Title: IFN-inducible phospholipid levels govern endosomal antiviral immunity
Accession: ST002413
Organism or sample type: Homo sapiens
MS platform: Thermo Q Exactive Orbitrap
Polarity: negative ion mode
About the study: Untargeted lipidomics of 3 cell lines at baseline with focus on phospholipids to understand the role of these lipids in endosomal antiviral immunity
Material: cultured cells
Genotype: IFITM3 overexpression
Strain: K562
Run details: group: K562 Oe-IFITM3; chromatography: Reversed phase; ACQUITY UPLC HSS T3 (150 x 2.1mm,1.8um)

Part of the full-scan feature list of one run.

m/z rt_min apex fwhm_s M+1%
203.033 1.32 2.6e5 4 -
189.017 1.32 1.5e5 4 -
164.071 1.32 5.8e4 4 -
240.989 1.32 5.0e4 4 -
217.049 1.32 4.3e4 4 -
353.051 1.32 4.2e4 4 -
214.145 1.32 3.3e4 4 -
168.989 1.39 1.7e5 3 -
212.980 1.39 5.9e4 2 -
315.183 1.41 4.1e4 3 19
160.935 1.41 5.1e4 14 -
228.161 1.43 4.5e4 3 -
243.161 1.53 1.4e5 3 12
150.067 1.53 4.9e4 33 8
242.177 1.69 7.1e5 3 14
218.987 1.69 3.8e4 3 -
165.041 2.25 2.3e5 4 4
153.103 2.26 3.4e4 11 -
223.029 2.28 5.1e4 3 -
268.984 2.32 8.8e4 4 -
312.974 2.32 4.9e4 4 -
150.067 2.47 4.6e4 46 9
153.103 2.58 3.4e4 5 -
217.003 2.67 4.7e5 173 -
235.974 2.67 3.9e5 171 -
234.976 2.67 2.8e5 186 -
223.029 2.67 8.9e4 4 -
201.026 2.70 1.0e5 148 -
225.111 2.70 9.9e4 4 8
319.071 2.70 8.8e4 4 -
301.098 2.70 7.2e4 4 12
320.068 2.70 7.0e4 4 -
211.095 2.70 4.2e4 4 -
287.083 2.70 4.1e4 4 -
153.103 2.70 3.7e4 6 10
236.972 2.71 1.2e5 179 3
150.067 2.80 4.2e4 23 -
218.007 2.81 3.4e4 150 -
153.103 2.81 3.3e4 7 -
318.981 3.13 5.2e5 3 6
362.971 3.13 2.1e5 3 8
296.979 3.13 3.3e4 3 -
177.968 3.14 8.4e4 228 -
202.988 3.15 1.8e5 297 -
160.935 3.22 4.5e4 226 -
187.010 3.22 3.7e4 186 -
150.067 3.41 3.3e4 3 -
221.959 3.59 5.9e4 223 -
368.978 3.64 6.6e5 3 7
412.968 3.64 3.2e5 3 8
346.976 3.64 3.4e4 3 -
447.136 3.65 3.9e5 3 21
248.081 3.66 1.1e5 35 27
497.170 3.66 9.3e4 30 27
157.123 3.68 1.5e5 32 10
179.071 3.68 3.6e4 3 -
283.193 3.97 4.4e4 68 -
193.087 4.03 3.4e4 6 9
418.975 4.05 6.8e4 3 9
462.966 4.05 5.3e4 3 -
282.209 4.06 9.1e4 73 -
191.108 4.16 3.3e4 26 -
223.029 4.25 6.1e5 4 3
239.060 4.25 3.1e5 4 2
224.028 4.25 8.0e4 4 10
240.059 4.25 4.2e4 4 12
171.139 4.44 7.8e4 15 10
211.134 4.64 9.7e4 4 13
401.304 4.69 4.7e4 4 24
265.149 4.83 5.6e7 5 14
297.154 4.83 1.1e6 26 17
553.287 4.83 6.1e5 4 30
350.127 4.83 5.5e5 6 13
365.074 4.83 2.5e5 4 22
347.152 4.83 2.2e5 5 18
241.191 4.83 1.8e5 5 -
333.137 4.83 1.8e5 5 19
243.900 4.83 8.6e4 4 -
347.189 4.83 8.1e4 5 12
265.597 4.83 8.0e4 4 -
190.859 4.83 7.7e4 4 -
185.155 4.83 5.6e4 530 -
192.856 4.83 4.5e4 4 -
405.067 4.83 4.5e4 4 -
238.913 4.83 4.4e4 7 -
323.108 4.83 4.2e4 6 -
200.859 4.83 4.2e4 6 -
363.126 4.83 3.9e4 4 -
385.109 4.83 3.6e4 5 -
165.837 4.83 3.5e4 4 -
445.202 5.07 3.5e4 4 22
323.170 5.35 3.8e4 31 -
309.176 5.36 2.8e5 4 16
279.165 5.41 9.2e4 4 11
313.176 5.53 8.0e4 17 11
379.158 5.53 4.0e4 20 -
396.148 5.55 9.0e4 17 -
311.170 5.56 4.2e6 18 19
393.173 5.56 6.4e4 17 21
353.202 5.63 1.8e5 4 17
